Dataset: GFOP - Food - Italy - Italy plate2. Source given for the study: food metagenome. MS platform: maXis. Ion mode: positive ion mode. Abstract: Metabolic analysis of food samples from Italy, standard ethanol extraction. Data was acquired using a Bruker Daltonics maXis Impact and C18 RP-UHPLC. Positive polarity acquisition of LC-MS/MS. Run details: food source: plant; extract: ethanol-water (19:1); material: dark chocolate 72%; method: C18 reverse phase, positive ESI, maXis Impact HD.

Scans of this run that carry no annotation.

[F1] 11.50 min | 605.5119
abundant: 605.5123
less abundant: 321.2423, 603.4977, 602.5276

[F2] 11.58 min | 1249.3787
abundant: 1249.3761, 309.2790
less abundant: 1246.3807, 310.2839, 1245.8806, 1247.3875, 307.2650, 1245.3721
low abundance: 1246.8624, 353.3040, 1245.8052, 263.2336

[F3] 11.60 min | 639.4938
abundant: 639.4954
less abundant: 341.3003, 283.2599, 353.2683, 619.5214, 311.2901, 261.2187, 147.1160, 279.2327
low abundance: 312.2975, 99.0841

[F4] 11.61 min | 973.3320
abundant: 973.3296
less abundant: 309.2784, 970.6567, 969.6468, 639.4963, 971.6484
low abundance: 310.2811, 971.0012, 971.3386, 265.2493, 969.9751

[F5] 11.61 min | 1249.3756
abundant: 1249.3738, 309.2789
less abundant: 1245.8762, 307.2628, 1246.3760, 1247.3912, 310.2817, 1246.8763, 1245.3712
low abundance: 1247.8732, 353.3074, 283.2635, 1244.8879, 308.2682

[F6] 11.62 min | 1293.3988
abundant: 1293.4019, 309.2780
less abundant: 310.2818, 307.2606
low abundance: 1291.4067, 1290.9147, 1290.4211, 265.2520, 789.5236, 308.2646, 613.4285, 657.4666, 133.0841, 745.4960

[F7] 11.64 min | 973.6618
abundant: 973.6646, 309.2808
less abundant: 805.5823, 970.6558, 971.6572, 310.2809, 806.5779, 971.9971, 969.6501, 639.5020
low abundance: 807.5968, 970.3177

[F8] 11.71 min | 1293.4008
abundant: 1293.4021, 309.2788
less abundant: 310.2802
low abundance: 307.2640, 1290.4237, 1290.9214, 1291.4211, 745.5003

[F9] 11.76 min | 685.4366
abundant: 685.4352
low abundance: 683.5099

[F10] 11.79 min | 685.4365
abundant: 685.4363
low abundance: 685.3085

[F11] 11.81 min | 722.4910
abundant: 685.4359, 686.4423
less abundant: 551.3273, 607.3912, 663.4504, 495.2657
low abundance: 608.3939, 552.3353, 664.4593, 496.2714, 439.2026

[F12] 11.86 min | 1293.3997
abundant: 1293.4009
less abundant: 309.2769, 310.2791, 307.2648
low abundance: 1290.9105, 1291.8960, 1291.4240, 308.2690, 1223.3342

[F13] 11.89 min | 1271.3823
abundant: 1271.3882
less abundant: 309.2811
low abundance: 310.2846, 307.2625, 1269.4240, 1268.9199, 1268.3949, 265.2500

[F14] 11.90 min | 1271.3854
abundant: 1271.3855
less abundant: 309.2796, 307.2626
low abundance: 310.2826, 1268.4095, 1269.4095, 1268.8955, 1236.3856, 1187.8441

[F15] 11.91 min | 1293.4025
abundant: 1293.4015
less abundant: 309.2770
low abundance: 310.2769, 308.2662, 307.2625, 1248.8762, 1291.8385, 353.3009, 1291.4163

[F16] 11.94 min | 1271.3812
abundant: 1271.3864
less abundant: 309.2794, 307.2626
low abundance: 310.2821, 1268.9093, 1268.4069, 1269.4114, 525.3925, 266.2587, 745.4979, 833.5651

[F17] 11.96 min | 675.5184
abundant: 675.5162
less abundant: 615.4962, 321.2409, 616.4963, 419.2757
low abundance: 80.9481, 377.2679, 355.2874, 82.9442, 420.2852

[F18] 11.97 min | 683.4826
abundant: 615.4950, 616.4989
less abundant: 617.5053

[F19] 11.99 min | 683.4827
abundant: 615.4950, 616.5004
less abundant: 617.5100
low abundance: 90.9759

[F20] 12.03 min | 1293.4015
abundant: 1293.4001
less abundant: 309.2796
low abundance: 307.2649, 310.2822, 1290.4053, 1291.4109, 1290.9261, 613.4277

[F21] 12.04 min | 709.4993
abundant: 641.5114, 642.5145
less abundant: 643.5187
low abundance: 90.9776, 327.2289

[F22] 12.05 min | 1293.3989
abundant: 1293.4036
less abundant: 309.2784
low abundance: 310.2772, 307.2594, 1290.9281, 1290.4493

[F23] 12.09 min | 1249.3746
abundant: 1249.3710
less abundant: 309.2794, 1245.8677, 1246.3798, 307.2685
low abundance: 1246.8848, 1245.3639, 310.2826, 1247.8699, 1247.4050, 265.2502

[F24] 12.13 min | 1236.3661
abundant: 1236.3658
less abundant: 309.2772, 283.2652, 307.2614
low abundance: 310.2848, 1233.8607

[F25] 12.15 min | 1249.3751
abundant: 1249.3773
less abundant: 309.2792, 1245.8644, 310.2812
low abundance: 1246.3865, 307.2658, 1246.8865, 1247.3824, 1247.8560, 1245.3591, 265.2552

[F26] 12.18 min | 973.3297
abundant: 973.3300
less abundant: 309.2790
low abundance: 970.9912, 310.2754

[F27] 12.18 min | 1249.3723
abundant: 1249.3734
less abundant: 309.2815, 1245.8732, 1246.3695
low abundance: 310.2805, 307.2652, 1246.8666, 1245.3784, 1247.3956, 283.2653, 265.2532

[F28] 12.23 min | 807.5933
abundant: 807.5966
less abundant: 523.3254, 184.0752
low abundance: 524.3262, 525.3359, 661.5385

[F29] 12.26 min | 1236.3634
abundant: 1236.3671
less abundant: 309.2795, 307.2656
low abundance: 310.2881, 1233.3823, 283.2604

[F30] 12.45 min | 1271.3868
abundant: 1271.3878
less abundant: 309.2797, 307.2629
low abundance: 310.2830, 1268.9055, 1268.4075, 1269.4088, 308.2700, 291.2705, 353.3082, 988.3450, 265.2528

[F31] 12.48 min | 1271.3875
abundant: 1271.3851
less abundant: 309.2767
low abundance: 307.2682, 310.2828, 1269.4117, 1268.8984, 308.2633, 1268.4041, 988.0136, 1268.3470, 988.6839, 973.3110

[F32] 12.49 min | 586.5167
abundant: 586.5161
less abundant: 308.2940
low abundance: 115.9624

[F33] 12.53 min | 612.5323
abundant: 612.5306
less abundant: 283.2660
low abundance: 609.3438, 311.3002, 308.2919

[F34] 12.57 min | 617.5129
abundant: 617.5087
less abundant: 540.0089, 615.5731, 415.9704

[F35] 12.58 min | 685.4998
abundant: 617.5115, 618.5128
less abundant: 619.5215
low abundance: 682.5679

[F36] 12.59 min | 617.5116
abundant: 617.5115
less abundant: 540.0052, 615.5764

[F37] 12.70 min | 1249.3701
abundant: 1249.3716
less abundant: 309.2780
low abundance: 310.2819, 1246.3906, 1245.8783, 1247.3596, 1246.8926, 307.2653, 265.2542, 1245.3783, 308.2660

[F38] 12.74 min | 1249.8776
abundant: 1249.8765
less abundant: 309.2803, 310.2832
low abundance: 307.2635, 1246.3810, 1245.8573, 1246.8916, 1247.3405, 1245.3595

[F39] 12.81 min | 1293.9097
abundant: 1293.8998
less abundant: 309.2776, 310.2838
low abundance: 307.2611, 1291.4091

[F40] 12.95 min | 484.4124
abundant: 484.4146
less abundant: 218.1180
low abundance: 481.3489, 219.1240

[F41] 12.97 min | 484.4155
abundant: 484.4155
less abundant: 218.1187
low abundance: 219.1227, 481.3490

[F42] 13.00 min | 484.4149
abundant: 484.4149
less abundant: 218.1185
low abundance: 219.1222, 481.3542
